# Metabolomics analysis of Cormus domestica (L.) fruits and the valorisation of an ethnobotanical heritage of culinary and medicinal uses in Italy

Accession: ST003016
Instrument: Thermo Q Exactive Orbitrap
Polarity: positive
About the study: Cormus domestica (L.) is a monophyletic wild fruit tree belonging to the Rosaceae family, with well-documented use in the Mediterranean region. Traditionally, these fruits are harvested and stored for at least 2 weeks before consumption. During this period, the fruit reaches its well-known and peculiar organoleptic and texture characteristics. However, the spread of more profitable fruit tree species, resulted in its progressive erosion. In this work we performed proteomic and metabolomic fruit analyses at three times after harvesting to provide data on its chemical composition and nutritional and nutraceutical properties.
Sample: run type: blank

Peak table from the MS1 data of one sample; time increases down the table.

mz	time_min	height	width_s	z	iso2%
186.1178	5.83	1.4e6	9	-	-
208.1904	5.83	1.3e6	8	-	-
179.1068	5.83	5.2e5	13	-	-
384.2741	5.83	2.8e5	3	-	-
251.1850	5.84	1.2e6	9	-	-
175.0962	5.84	3.3e5	22	-	-
180.1591	5.85	4.9e5	9	-	-
337.6999	5.86	5.1e5	3	-	-
335.2222	5.86	3.7e5	2	-	-
347.1672	5.86	4.3e5	2	-	-
344.6896	5.87	5.3e5	2	-	-
205.0830	5.87	5.1e5	10	-	-
340.1777	5.87	3.2e5	2	-	-
354.1570	5.87	5.0e5	3	-	-
349.2015	5.87	2.8e5	2	-	-
162.9913	5.88	2.1e6	432	-	-
351.6792	5.88	5.7e5	2	2	-
532.2959	5.88	4.1e5	2	-	-
125.0959	5.88	1.3e6	21	-	-
137.1323	5.89	7.4e5	10	-	-
168.0077	5.89	3.1e5	290	-	-
137.9798	5.90	5.9e5	347	-	-
295.1514	5.91	6.3e5	5	-	-
280.2117	5.91	4.3e5	5	-	-
215.1575	5.91	3.8e5	3	-	-
277.1408	5.92	1.1e6	3	1	-
237.1483	5.92	6.3e5	4	-	-
300.2167	5.92	5.4e5	3	-	-
152.1149	5.92	4.8e5	10	-	-
235.1537	5.92	4.5e5	7	-	-
200.2006	5.92	2.6e5	11	-	-
124.1200	5.93	1.5e6	13	-	-
171.9789	5.93	1.1e6	265	-	-
183.0778	5.93	1.4e6	5	-	-
133.1010	5.93	9.5e5	23	-	-
105.0697	5.93	3.9e5	23	-	-
271.1514	5.93	3.2e5	7	-	-
199.0938	5.93	3.0e5	11	-	-
214.1798	5.94	6.5e5	32	-	-
285.1008	5.94	2.9e5	10	-	-
246.2061	5.94	1.1e6	10	-	-
161.0959	5.96	1.6e6	6	1	-
205.0598	5.96	7.3e5	5	-	-
201.0883	5.96	6.4e5	6	-	-
191.1039	5.96	1.2e6	15	-	-
193.1309	5.96	5.0e5	7	-	-
239.1041	5.96	3.4e5	15	-	-
181.0709	5.96	2.8e5	35	-	-
211.1330	5.97	4.6e5	6	-	-
255.0837	5.99	3.9e5	4	-	-
359.7130	6.00	4.9e5	2	-	-
366.7027	6.01	3.2e5	2	-	-
177.0545	6.01	2.6e5	10	-	-
171.1489	6.01	1.9e6	9	1	-
259.0574	6.01	2.5e5	4	-	-
183.0986	6.06	3.3e5	7	-	-
130.9650	6.06	7.1e5	10	-	-
253.1406	6.07	1.1e6	11	-	-
237.1094	6.08	1.4e6	8	1	-
233.1145	6.08	2.9e5	6	-	-
193.1196	6.09	3.0e5	16	-	-
241.1042	6.09	2.6e5	7	-	-
174.1486	6.09	5.0e5	12	-	-
197.1141	6.10	8.8e5	6	-	-
213.1091	6.11	4.8e5	6	-	-
271.1149	6.11	4.1e5	9	-	-
276.1804	6.11	3.7e5	6	-	-
233.0782	6.12	3.4e5	4	-	-
255.1199	6.12	2.8e5	29	-	-
253.1044	6.13	8.4e5	6	-	-
381.7262	6.13	3.1e5	2	-	-
83.0853	6.13	6.9e5	107	-	-
211.1324	6.14	2.6e5	3	-	-
164.1432	6.15	3.2e5	6	-	-
129.0908	6.15	1.1e6	9	-	-
128.9795	6.18	1.1e6	294	-	-
246.1697	6.18	3.3e5	6	-	-
263.1252	6.18	2.6e5	31	-	-
251.1251	6.19	2.0e6	6	1	-
258.2062	6.19	1.3e6	4	-	-
274.2011	6.19	3.7e5	13	-	-
267.1200	6.19	2.1e6	4	1	-
167.1065	6.20	2.0e6	5	1	-
141.9584	6.20	1.5e6	38	-	-
195.1378	6.20	1.4e6	4	1	-
262.1647	6.20	3.0e5	6	-	-
121.1010	6.20	8.9e5	6	-	-
230.1748	6.20	8.7e5	4	-	-
280.2116	6.21	1.5e6	3	1	-
117.0908	6.21	1.2e6	3	-	-
235.1537	6.21	1.6e6	3	1	-
252.1803	6.21	1.3e6	3	-	-
145.0857	6.21	1.0e6	3	-	-
213.1484	6.21	9.8e5	4	-	-
203.1275	6.22	9.6e5	5	-	-
206.1384	6.22	6.5e5	4	-	-
189.1119	6.22	4.8e5	5	-	-
184.1329	6.22	2.7e5	87	-	-
217.1432	6.22	1.6e6	4	1	-
285.1670	6.22	4.1e5	4	-	-
233.0755	6.22	3.2e5	4	-	-
130.9649	6.23	6.3e5	2	-	-
192.0991	6.23	4.6e5	5	-	-
217.0469	6.25	3.8e5	6	-	-
195.0653	6.25	2.9e5	38	-	-
229.1407	6.25	1.5e6	5	-	-
207.1588	6.25	6.4e5	5	-	-
130.0554	6.25	3.5e5	414	-	-
252.2166	6.25	3.5e5	4	-	-
249.1095	6.26	4.5e5	6	-	-
130.1225	6.26	3.9e5	14	-	-
163.0388	6.26	6.6e5	12	-	-
249.1458	6.28	4.5e5	4	-	-
197.1141	6.28	8.3e5	7	-	-
221.1143	6.28	2.7e5	17	-	-
261.1458	6.28	2.7e5	9	-	-
241.1043	6.30	1.6e6	3	1	-
115.0752	6.30	1.3e6	407	-	-
227.1263	6.32	8.6e5	6	-	-
279.0902	6.32	3.4e5	4	-	-
369.3512	6.32	2.6e5	46	-	-
230.1385	6.33	1.9e6	3	1	-
240.1955	6.33	7.4e5	5	-	-
233.0936	6.33	5.1e5	4	-	-
130.9650	6.33	6.6e5	8	-	-
258.1698	6.33	4.2e5	3	-	-
127.1116	6.35	7.9e5	8	-	-
140.0680	6.35	2.1e6	192	-	-
211.1330	6.37	6.0e5	5	-	-
233.1144	6.37	5.1e5	4	-	-
192.1745	6.39	6.8e5	4	-	-
200.0737	6.39	4.4e5	4	-	-
329.1931	6.39	2.8e5	6	-	-
222.0556	6.40	5.1e5	4	-	-
209.0781	6.41	2.0e6	6	1	-
141.9584	6.41	1.6e6	10	-	-
186.1486	6.41	6.8e5	5	-	-
130.9650	6.41	6.3e5	6	-	-
293.1356	6.45	9.1e5	4	-	-
139.0387	6.45	3.1e5	10	-	-
203.1275	6.46	1.1e6	4	-	-
189.1119	6.46	7.6e5	4	-	-
278.2112	6.46	6.7e5	3	-	-
153.0544	6.47	3.5e5	23	-	-
139.0388	6.48	3.1e5	40	-	-
236.1255	6.48	2.9e5	3	-	-
165.0906	6.48	3.3e5	41	-	-
261.1457	6.50	3.0e5	6	-	-
193.1196	6.55	2.7e5	22	-	-
213.1092	6.55	6.5e5	5	-	-
178.1588	6.56	3.6e5	4	-	-
297.1960	6.56	1.1e6	4	1	-
243.1563	6.56	4.1e5	5	-	-
227.1261	6.57	5.3e5	13	-	-
218.1748	6.57	4.4e5	4	-	-
187.1262	6.57	4.0e5	9	-	-
287.1614	6.57	3.1e5	3	-	-
200.2007	6.58	8.6e5	4	-	-
247.1690	6.58	3.0e5	3	-	-
241.2034	6.59	8.9e5	3	2	-
144.1381	6.60	9.4e5	6	-	-
130.9650	6.60	6.8e5	3	-	-
285.1306	6.61	2.6e5	7	-	-
327.1775	6.62	1.3e6	4	1	-
251.1251	6.63	1.1e6	6	-	-
299.1462	6.63	4.7e5	4	-	-
246.1697	6.63	3.4e5	5	-	-
279.1201	6.64	5.6e5	4	-	-
274.2010	6.64	3.1e5	6	-	-
277.1281	6.65	6.3e5	3	-	-
322.1857	6.65	3.6e5	3	-	-
197.1144	6.66	1.8e6	4	1	-
130.9650	6.66	6.2e5	4	-	-
269.1356	6.66	4.5e5	9	-	-
175.1326	6.66	3.5e5	3	-	-
353.1450	6.67	2.0e6	3	1	-
291.1564	6.67	4.4e5	3	-	-
207.1351	6.67	1.5e6	3	-	-
263.1252	6.67	3.0e5	7	-	-
173.0933	6.67	2.6e5	3	-	-
185.1534	6.68	8.8e5	4	-	-
167.1428	6.68	8.2e5	3	-	-
469.2765	6.68	5.4e5	3	-	-
165.0911	6.68	3.3e5	66	-	-
198.1486	6.68	2.6e5	4	-	-
157.0859	6.68	2.6e5	21	-	-
153.0542	6.69	3.2e5	12	-	-
216.1956	6.70	4.3e5	4	-	-
141.9584	6.72	1.5e6	22	-	-
309.2269	6.72	6.1e5	8	-	-
331.2088	6.73	1.6e6	7	-	-
149.0959	6.73	3.2e5	7	-	-
153.0535	6.73	2.9e5	13	-	-
130.9650	6.74	6.7e5	4	-	-
332.2125	6.75	2.9e5	6	-	-
293.1357	6.75	7.5e5	6	-	-
207.1352	6.78	2.3e6	3	1	-
241.1405	6.78	6.0e5	5	-	-
185.1534	6.79	1.1e6	4	-	-
211.1301	6.79	4.4e5	4	-	-
